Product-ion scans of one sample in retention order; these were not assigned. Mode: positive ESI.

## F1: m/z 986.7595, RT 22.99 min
m/e;int
254.215;10000
282.209;1742
635.578;912
731.661;682
732.539;1382
733.638;1572
835.811;703
836.729;8560
843.969;324
926.712;361
968.854;510
969.694;386

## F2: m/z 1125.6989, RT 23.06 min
m/e;int
637.386;1102
736.625;497
879.526;463
960.750;491
986.005;502
1011.710;1580
1037.680;468
1065.957;659
1067.220;1980
1067.876;10000
1074.325;505
1106.973;833
1107.760;1342
1108.944;1904

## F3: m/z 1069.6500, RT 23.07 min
m/e;int
788.336;658
789.340;933
843.400;496
844.401;3328
845.404;5405
900.462;3621
901.466;8018
956.526;2539
957.528;10000
1013.591;2192

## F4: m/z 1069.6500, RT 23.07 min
m/e;int
956.635;394
957.533;1241
1012.878;2208
1013.598;10000

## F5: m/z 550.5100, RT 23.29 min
m/e;int
421.433;363
475.783;994
476.566;3862
477.438;10000
532.622;1322
533.480;3521

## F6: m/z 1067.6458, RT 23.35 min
m/e;int
899.457;1804
955.521;10000
1011.586;1272

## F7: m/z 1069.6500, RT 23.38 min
m/e;int
900.462;763
901.466;1813
956.526;2700
957.527;10000
1013.592;1366

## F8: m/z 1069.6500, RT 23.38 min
m/e;int
956.675;324
957.662;1190
1012.977;2306
1013.704;10000

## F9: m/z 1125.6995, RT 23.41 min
m/e;int
474.303;1545
547.249;2446
549.301;1313
771.682;2206
781.470;1693
837.506;1157
975.617;1528
1040.869;2248
1051.729;1202
1067.679;10000
1089.920;2041
1106.767;1780
1107.745;2244
1108.936;2504

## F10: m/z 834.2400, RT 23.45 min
m/e;int
149.045;4830
221.085;6091
225.044;1924
281.052;6002
282.053;1693
283.050;2052
285.011;1686
299.062;3289
341.019;2747
343.017;1955
355.071;10000
356.072;4853
357.069;6349
417.037;2280

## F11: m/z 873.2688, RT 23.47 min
m/e;int
309.268;4758
710.539;10000
711.532;5788
796.112;1388
796.898;1955
798.806;4518
811.565;1236
812.819;4654
813.639;3434
814.602;4641
815.630;1456
854.629;6884
855.685;6187
856.696;2321

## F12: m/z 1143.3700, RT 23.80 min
m/e;int
710.656;3927
798.644;4107
808.719;9722
828.522;3697
891.677;8595
933.755;6371
1068.849;4572
1080.561;3914
1085.744;4993
1091.749;10000
1093.916;5947
1095.779;5068
1123.318;3571
1125.562;5808

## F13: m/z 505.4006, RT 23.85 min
m/e;int
253.114;619
405.053;508
407.295;623
444.398;442
445.242;1925
446.203;434
447.266;1250
448.349;436
464.184;480
487.381;4011
488.373;2681
496.780;5059
497.433;806
505.406;10000

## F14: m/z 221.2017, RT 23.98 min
m/e;int
111.112;1242
125.123;1685
133.163;1346
137.060;1397
149.183;1086
151.119;1115
161.134;5551
162.059;4879
163.197;3426
173.218;947
175.151;2564
193.181;1525
203.216;10000
204.139;7625

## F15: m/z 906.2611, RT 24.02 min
m/e;int
149.046;4590
221.085;7925
225.044;3777
239.096;1953
267.000;1714
281.052;6050
285.011;3032
299.063;3586
341.019;9512
355.071;10000
359.030;6035
400.986;2295
415.039;1987
429.090;2959

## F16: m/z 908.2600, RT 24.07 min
m/e;int
149.045;6792
221.085;10000
225.043;5112
239.096;2900
281.052;6641
285.011;3142
299.062;3591
341.019;8989
342.020;3337
343.017;4465
355.071;8394
356.071;3779
357.069;4634
359.030;6152

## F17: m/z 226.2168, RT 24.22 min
m/e;int
86.096;10000
141.155;4837
166.098;7664
167.138;6189
169.161;1056
180.136;320
184.198;1330
185.034;829
198.141;376
208.251;2872
209.206;1236

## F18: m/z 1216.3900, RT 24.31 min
m/e;int
477.409;3141
769.837;3394
852.630;2150
872.045;2439
1113.639;3238
1128.519;2068
1131.604;3044
1157.407;6122
1158.340;5942
1168.473;4286
1170.166;2876
1179.789;3285
1186.719;6869
1207.605;10000

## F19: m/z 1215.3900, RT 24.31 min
m/e;int
557.323;2542
852.831;3764
917.880;3977
933.038;2692
933.678;2854
1064.935;4651
1099.311;3854
1130.027;10000
1155.109;3990
1156.749;2828
1183.098;2618
1186.985;2217
1197.310;6994
1197.969;6406

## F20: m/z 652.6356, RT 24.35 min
m/e;int
266.287;472
283.264;736
284.295;543
297.279;9365
311.295;10000
325.309;733
615.694;336
633.645;359
634.649;577

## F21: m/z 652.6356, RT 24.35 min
m/e;int
283.297;862
297.326;9439
311.356;10000
325.311;875
342.384;634
523.493;546
578.360;325
579.381;395
592.444;576
594.659;713
610.557;314
617.105;333
634.686;2642
635.466;2005

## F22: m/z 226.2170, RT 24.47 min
m/e;int
126.170;483
127.115;770
141.148;6634
150.196;1448
155.113;365
165.177;324
166.100;10000
167.151;6712
168.151;2477
184.173;992
185.154;399
208.182;2215
209.237;844

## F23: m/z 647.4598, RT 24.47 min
m/e;int
147.118;233
189.165;221
291.116;193
347.180;1007
348.183;229
385.232;330
386.235;101
403.242;269
404.246;83
441.295;2443
442.298;837
591.400;558
592.404;273
647.462;10000

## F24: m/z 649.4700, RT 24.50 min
m/e;int
147.118;128
189.165;108
347.179;409
348.182;491
349.185;110
385.230;112
386.234;186
404.245;161
441.294;804
442.297;1751
443.300;508
592.403;569
593.406;258
649.468;10000

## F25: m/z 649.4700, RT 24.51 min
m/e;int
385.334;682
386.383;787
441.418;4921
442.392;10000
443.431;590
591.681;624
592.530;3784

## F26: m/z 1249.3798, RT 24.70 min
m/e;int
163.060;512
207.069;1090
223.063;1152
237.080;10000
238.082;1936
239.077;825
332.293;502
442.004;568
524.104;491
665.978;458
762.457;443
834.599;491
956.175;480
1073.861;775

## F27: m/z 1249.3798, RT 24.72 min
m/e;int
97.959;402
108.957;361
124.164;372
163.062;742
207.069;551
223.065;1017
237.080;10000
238.080;2040
268.129;344
311.098;611
383.827;385
487.090;373
757.481;414
1194.524;418

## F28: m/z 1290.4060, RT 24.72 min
m/e;int
661.507;2525
722.743;3360
766.269;2267
889.002;4101
933.900;2541
1090.860;3737
1204.848;7954
1209.003;3015
1230.906;5893
1246.692;2293
1254.031;4180
1255.611;3054
1272.024;10000
1272.898;3733

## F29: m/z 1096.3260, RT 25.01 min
m/e;int
668.586;2424
786.417;3022
830.870;2781
947.669;2695
1012.081;3330
1013.286;3450
1018.986;2942
1037.372;4675
1038.167;2402
1059.282;2798
1075.022;10000
1078.011;2874
1079.164;4170
1080.054;3948

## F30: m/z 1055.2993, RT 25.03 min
m/e;int
267.001;1438
280.997;4460
282.192;1707
283.110;1246
355.045;10000
356.067;4688
357.027;5723
429.097;5186
430.025;2131
431.085;2673
503.099;4548
504.053;2937
505.032;3342
1039.106;3967

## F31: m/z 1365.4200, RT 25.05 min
m/e;int
790.174;3238
819.331;3927
1025.525;2507
1093.946;3229
1179.387;3466
1263.982;10000
1280.808;3236
1304.285;4362
1307.688;3777
1314.177;2416
1315.122;4775
1329.977;2926
1347.680;3072
1348.292;2855

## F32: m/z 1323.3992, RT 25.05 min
m/e;int
163.061;429
207.069;690
223.065;1023
225.044;368
237.080;10000
238.081;2059
239.078;587
311.101;429
345.247;302
430.746;338
792.131;300
1027.007;305

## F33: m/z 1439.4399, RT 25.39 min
m/e;int
373.761;3050
721.305;4278
956.945;10000
1072.196;4169
1187.089;4098
1201.863;8577
1254.940;7748
1348.840;6868
1379.620;6492
1381.931;2911
1392.353;2556
1394.299;5953
1420.950;7829
1422.422;2979

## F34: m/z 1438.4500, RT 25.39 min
m/e;int
311.206;5252
781.123;5917
939.720;7134
959.824;7422
1111.967;5453
1289.018;9964
1321.199;4904
1323.264;10000
1325.624;8933
1373.355;4691
1376.020;6511
1377.131;4778
1380.027;8267
1407.212;6343

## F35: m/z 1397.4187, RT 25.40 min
m/e;int
105.888;424
163.062;384
201.247;373
223.064;1033
237.080;10000
238.081;1703
239.078;688
330.037;377
512.138;391
612.472;419
612.526;403
643.858;390
981.068;389
1333.284;400

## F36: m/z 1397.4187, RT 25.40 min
m/e;int
163.060;342
207.070;624
221.085;384
223.065;1426
225.047;335
237.080;10000
238.081;1396
311.100;385
417.030;347
1382.762;328

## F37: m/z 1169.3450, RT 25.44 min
m/e;int
709.021;3262
1020.539;1168
1022.542;1299
1052.431;1571
1068.212;1111
1096.141;1479
1110.202;2952
1113.124;1444
1113.901;10000
1114.911;8042
1115.910;1062
1128.141;1564
1152.010;2245
1152.979;3833

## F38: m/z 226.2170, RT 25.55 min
m/e;int
86.086;9014
100.136;10000
109.142;310
123.127;1820
136.123;307
141.093;5581
150.160;1530
155.158;559
166.087;7746
167.154;5754
169.183;796
180.221;489
208.149;3024
209.124;1150

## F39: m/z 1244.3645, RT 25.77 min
m/e;int
878.048;2776
966.128;1580
968.046;1552
1074.810;1511
1160.038;1918
1160.810;1562
1184.929;1956
1190.096;2239
1193.111;1628
1207.031;1848
1210.079;3418
1227.029;10000
1227.924;8330
1228.616;3193

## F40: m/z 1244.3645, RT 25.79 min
m/e;int
764.499;780
969.651;1018
1040.762;875
1044.285;804
1056.349;886
1099.832;880
1112.635;901
1116.474;731
1156.760;1064
1169.807;1621
1207.984;1049
1214.086;3098
1225.971;10000
1226.928;5984

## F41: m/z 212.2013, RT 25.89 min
m/e;int
58.033;432
72.098;5288
86.093;10000
100.118;5156
108.126;356
127.084;880
136.045;386
141.104;4792
152.077;2686
154.179;942
155.136;538
170.118;869
194.117;2754

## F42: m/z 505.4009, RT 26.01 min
m/e;int
253.061;1977
283.059;1914
376.730;948
399.476;839
417.141;1075
420.965;834
429.231;840
445.207;2104
447.231;1928
459.288;946
470.222;1253
487.325;6528
488.365;2633
497.043;10000

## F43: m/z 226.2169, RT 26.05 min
m/e;int
86.105;9794
100.110;10000
123.110;1788
140.181;538
141.109;4891
150.106;1197
152.181;442
166.088;7283
167.153;5465
168.167;2725
180.196;506
184.162;850
208.166;1903
209.187;1078

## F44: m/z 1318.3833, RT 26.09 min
m/e;int
609.789;1198
974.027;1512
1002.809;1167
1068.692;2045
1228.137;3213
1232.836;2162
1244.487;2075
1255.158;1106
1262.944;1789
1280.690;1121
1281.809;2017
1282.467;1402
1300.016;10000
1301.119;1615

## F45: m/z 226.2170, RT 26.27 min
m/e;int
72.095;1071
86.110;7894
100.111;10000
127.125;385
140.172;469
141.106;5081
166.081;7328
167.136;5071
168.205;3493
169.196;493
180.159;510
184.179;834
208.221;1669
209.115;1101

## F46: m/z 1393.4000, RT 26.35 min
m/e;int
1160.415;2377
1191.375;2487
1233.792;6201
1253.451;2383
1297.891;3710
1308.897;3448
1317.295;3127
1328.155;7354
1333.440;5042
1336.157;2686
1340.227;3954
1366.466;4135
1374.971;10000
1376.009;7396

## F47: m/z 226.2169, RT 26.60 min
m/e;int
57.923;306
101.109;131
149.175;148
150.188;771
154.169;350
166.119;2896
167.216;3550
168.184;2063
169.186;539
180.220;191
184.238;556
184.912;109
208.169;1713
226.220;10000

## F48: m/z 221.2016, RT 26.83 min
m/e;int
59.000;917
81.002;412
139.133;556
159.028;605
161.174;3780
162.010;3615
163.132;1160
164.134;864
173.141;607
175.119;1904
192.196;485
203.225;10000
204.190;7091
209.186;1817

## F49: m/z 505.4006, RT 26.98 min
m/e;int
253.138;3050
347.406;1073
421.134;1092
445.234;5172
446.385;924
447.245;3466
448.221;1110
463.346;1554
464.245;954
469.489;1233
487.282;6559
488.240;5585
496.817;10000
497.420;7003

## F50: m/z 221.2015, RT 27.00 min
m/e;int
109.114;627
123.162;1213
136.146;1196
137.118;1796
157.179;544
161.016;3505
162.127;5523
163.172;629
165.193;2654
173.219;1053
193.199;2873
203.131;10000
204.212;7444
209.084;1476

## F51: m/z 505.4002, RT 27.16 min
m/e;int
253.136;2803
267.166;578
269.057;513
375.151;460
413.348;406
417.346;546
431.448;468
445.188;1397
446.026;415
447.227;782
464.285;553
487.340;5072
488.336;10000
497.070;8239

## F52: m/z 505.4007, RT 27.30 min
m/e;int
253.120;4690
266.963;2256
269.008;1574
429.333;1829
443.372;1820
445.299;3933
445.968;1798
447.113;2921
447.975;1929
461.047;1526
487.488;10000
488.493;7959
496.818;8887
497.566;5128

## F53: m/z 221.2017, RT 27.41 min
m/e;int
109.039;1158
110.946;1249
113.126;1398
133.033;1545
136.121;1684
161.092;4531
162.052;3941
163.139;1429
164.146;1624
175.135;3251
179.135;2889
193.117;3109
203.090;9924
204.140;10000

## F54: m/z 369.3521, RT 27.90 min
m/e;int
135.086;6092
147.115;4761
161.150;7365
175.136;3970
189.181;5023
203.173;5290
215.155;3497
229.195;3730
233.224;7320
243.190;10000
257.223;5436
259.253;5878
273.253;4237
287.257;6599

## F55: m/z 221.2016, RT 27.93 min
m/e;int
133.066;3455
136.023;1511
137.154;1016
147.088;671
159.200;801
161.146;3434
162.088;3217
165.148;1782
173.159;2016
177.228;1486
179.223;2669
193.201;1849
203.242;10000
204.125;4858

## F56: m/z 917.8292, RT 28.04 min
m/e;int
309.307;9260
310.350;4137
485.370;4468
603.637;6668
606.613;8274
634.733;9376
672.180;5803
780.919;4164
853.344;4455
857.947;6651
872.080;5408
898.982;9434
899.952;10000
900.902;6418

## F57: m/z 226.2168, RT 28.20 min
m/e;int
71.998;955
100.105;10000
123.111;1373
127.167;435
141.085;4767
142.100;349
150.108;1351
154.091;376
155.156;508
166.158;5821
169.193;1158
208.097;1804
209.242;1190

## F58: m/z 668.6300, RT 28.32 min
m/e;int
283.272;952
369.386;4639
370.359;10000
371.359;7544
372.141;377
650.615;928
651.579;1685
659.577;705
660.367;471

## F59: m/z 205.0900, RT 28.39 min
m/e;int
81.115;593
107.133;980
111.085;429
121.116;1219
135.168;2512
146.951;362
149.128;10000
164.042;625
177.125;526

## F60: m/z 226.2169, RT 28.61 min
m/e;int
86.111;9971
100.127;10000
123.096;2169
126.160;521
140.153;1191
141.137;4595
150.175;1260
166.092;8013
167.124;7743
168.164;3649
169.206;1113
184.180;542
208.193;2496
209.182;1817

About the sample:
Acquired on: LTQ Velos ETD
Run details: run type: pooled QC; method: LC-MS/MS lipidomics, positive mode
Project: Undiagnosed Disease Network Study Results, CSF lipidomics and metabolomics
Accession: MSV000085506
